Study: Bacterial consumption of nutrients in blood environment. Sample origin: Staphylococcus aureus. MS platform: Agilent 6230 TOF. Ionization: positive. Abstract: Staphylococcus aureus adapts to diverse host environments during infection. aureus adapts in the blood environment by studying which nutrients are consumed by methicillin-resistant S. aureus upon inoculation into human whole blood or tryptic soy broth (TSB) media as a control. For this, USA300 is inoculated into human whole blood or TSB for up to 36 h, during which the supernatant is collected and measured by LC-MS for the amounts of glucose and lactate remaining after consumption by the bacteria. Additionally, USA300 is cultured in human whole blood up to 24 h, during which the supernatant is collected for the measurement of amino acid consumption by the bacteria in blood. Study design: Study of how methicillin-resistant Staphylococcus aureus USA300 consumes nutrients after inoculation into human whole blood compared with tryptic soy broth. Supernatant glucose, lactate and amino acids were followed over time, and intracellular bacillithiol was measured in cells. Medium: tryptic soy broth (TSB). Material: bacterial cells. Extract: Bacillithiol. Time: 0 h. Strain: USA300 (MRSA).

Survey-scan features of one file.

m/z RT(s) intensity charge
493.259 81 7.5e4 1
1061.492 81 6.9e4 1
186.065 81 6.7e4 -
544.367 81 6.4e4 1
146.074 81 5.7e4 -
241.092 81 4.9e4 -
1117.554 81 4.9e4 1
190.073 81 4.8e4 -
750.409 81 4.2e4 1
64.015 82 4.9e5 1
447.298 82 2.2e5 -
663.359 82 1.5e5 1
505.339 82 9.7e4 -
130.051 83 3.3e5 -
158.083 83 2.9e5 -
331.213 83 2.8e5 -
389.255 83 2.2e5 1
188.094 83 1.8e5 -
171.080 83 7.1e4 -
309.231 84 1.2e5 -
149.080 84 5.2e4 -
647.461 85 2.8e5 1
537.535 86 7.6e4 1
384.350 86 5.6e4 -
132.065 87 6.9e4 -
186.072 87 6.1e4 -
177.053 87 5.9e4 -
453.397 88 7.6e4 1
559.520 89 6.9e4 1
146.117 90 1.1e5 -
178.125 90 9.6e4 -
588.458 90 8.2e4 1
79.989 90 6.9e4 -
406.332 90 5.4e4 -
370.240 90 5.3e4 -
496.307 90 5.2e4 -
85.083 90 4.8e4 -
97.005 90 4.6e4 -
478.296 90 3.9e4 -
162.078 91 9.0e5 1
471.276 91 3.1e5 1
358.238 91 2.7e5 1
447.298 91 2.5e5 1
425.316 91 1.4e5 -
453.265 91 1.3e5 -
505.339 91 1.1e5 -
483.356 91 7.4e4 1
135.103 91 7.2e4 -
241.088 91 5.3e4 -
158.082 92 4.1e5 1
130.051 92 4.0e5 -
331.213 92 3.8e5 1
273.171 92 3.3e5 1
170.083 92 2.9e5 -
389.255 92 2.7e5 1
493.258 92 2.4e5 1
251.188 92 2.4e5 -
188.094 92 2.1e5 -
309.232 92 1.4e5 -
171.082 92 1.1e5 -
251.068 92 1.0e5 -
144.068 92 9.3e4 -
225.089 92 8.6e4 -
180.103 92 6.9e4 -
442.342 92 6.5e4 -
513.322 92 6.4e4 -
211.146 92 5.7e4 -
292.096 92 5.7e4 -
535.305 92 5.1e4 1
261.131 92 5.1e4 -
203.106 92 4.7e4 -
216.128 92 4.4e4 -
110.095 92 3.8e4 -
229.086 93 6.6e5 1
148.062 93 3.9e5 1
106.047 93 6.8e4 -
240.088 93 4.8e4 -
326.256 93 4.0e4 -
663.361 94 1.8e5 1
326.136 94 1.3e5 -
218.107 94 1.1e5 -
215.129 94 7.9e4 -
186.074 94 7.0e4 -
193.146 94 4.8e4 -
175.073 95 2.5e5 -
197.056 95 1.5e5 1
116.069 95 8.6e4 -
342.119 95 5.1e4 -
172.129 97 4.5e4 -
132.102 98 7.6e4 -
197.131 98 7.1e4 -
358.238 101 1.8e5 -
189.089 102 3.9e5 -
399.146 102 5.4e4 -
326.136 104 1.1e5 -
175.073 105 2.4e5 1
114.091 106 1.7e5 -
74.060 106 1.2e5 -
197.056 106 7.6e4 -
245.139 106 4.2e4 -
173.081 107 8.7e4 -
172.130 107 5.4e4 -
60.045 109 1.6e7 -
118.086 109 6.8e6 -
148.099 109 1.0e5 -
248.117 109 6.6e4 -
538.340 109 4.5e4 -
119.097 110 9.4e5 -
134.082 110 6.1e4 -
62.049 110 5.1e4 -
86.060 111 8.7e4 -
211.072 112 7.6e5 1
252.099 112 9.7e4 -
227.046 112 5.9e4 -
399.148 112 5.9e4 1
189.089 113 4.2e5 1
269.109 113 6.9e4 -
217.107 115 2.6e5 -
212.151 115 6.9e4 1
195.125 115 6.0e4 -
119.102 116 9.8e5 -
455.218 116 7.5e4 1
289.166 116 5.3e4 -
231.124 116 4.0e4 -
338.113 117 6.1e4 -
360.095 118 4.3e4 -
61.043 121 1.3e6 -
119.097 121 1.1e6 -
298.118 122 2.4e5 1
86.060 122 1.3e5 -
621.387 122 1.2e5 -
320.102 122 4.6e4 -
257.080 124 3.9e4 -
198.047 125 4.6e4 -
217.107 127 3.1e5 1
212.152 127 7.8e4 -
261.134 128 2.4e5 1
256.179 128 8.3e4 1
275.150 128 4.2e4 -
148.129 129 5.0e4 -
124.040 129 3.9e4 -
843.423 131 3.9e4 1
244.083 132 1.1e5 -
285.109 132 6.8e4 1
465.175 133 5.4e4 -
204.090 133 4.3e4 -
599.404 134 4.3e4 -
622.390 134 4.2e4 1
538.373 134 4.1e4 1
378.196 135 9.0e4 -
717.469 135 5.0e4 -
518.261 135 3.7e4 -
257.080 137 4.2e4 -
523.475 140 6.8e4 1
261.134 141 2.7e5 1
305.163 141 1.1e5 1
256.179 141 8.7e4 1
300.206 141 4.1e4 -
222.100 147 1.9e5 -
244.083 147 5.1e4 -
311.137 148 1.0e5 1
227.179 148 8.1e4 -
249.162 148 3.9e4 -
289.156 148 3.8e4 -
365.112 153 7.6e4 -
305.163 156 1.1e5 1
300.207 156 4.2e4 -
284.103 157 5.5e4 -
148.101 158 9.8e4 -
79.021 162 5.4e4 -
227.179 163 9.5e4 -
249.161 163 4.5e4 -
311.138 165 7.9e4 1
384.351 169 5.7e4 -
365.112 171 6.9e4 -
284.103 171 6.0e4 -
537.514 173 8.8e4 -
394.356 181 4.9e4 1
121.115 186 7.2e4 -
538.377 186 3.9e4 -
731.485 194 4.9e4 -
123.056 197 9.2e5 -
409.188 197 1.6e5 -
164.084 197 1.1e5 -
181.101 197 4.7e4 -
353.125 198 1.5e5 -
124.078 198 9.2e4 1
75.077 217 4.1e4 -
551.507 218 6.7e4 -
745.500 219 4.7e4 -
847.552 220 4.0e4 1
259.108 227 4.2e4 -
384.158 236 7.4e4 -
847.552 239 4.9e4 1
101.071 242 1.9e6 -
565.535 255 4.9e4 -
759.516 255 3.7e4 -
475.329 259 2.0e5 -
453.348 259 4.0e4 -
124.086 270 9.9e4 -
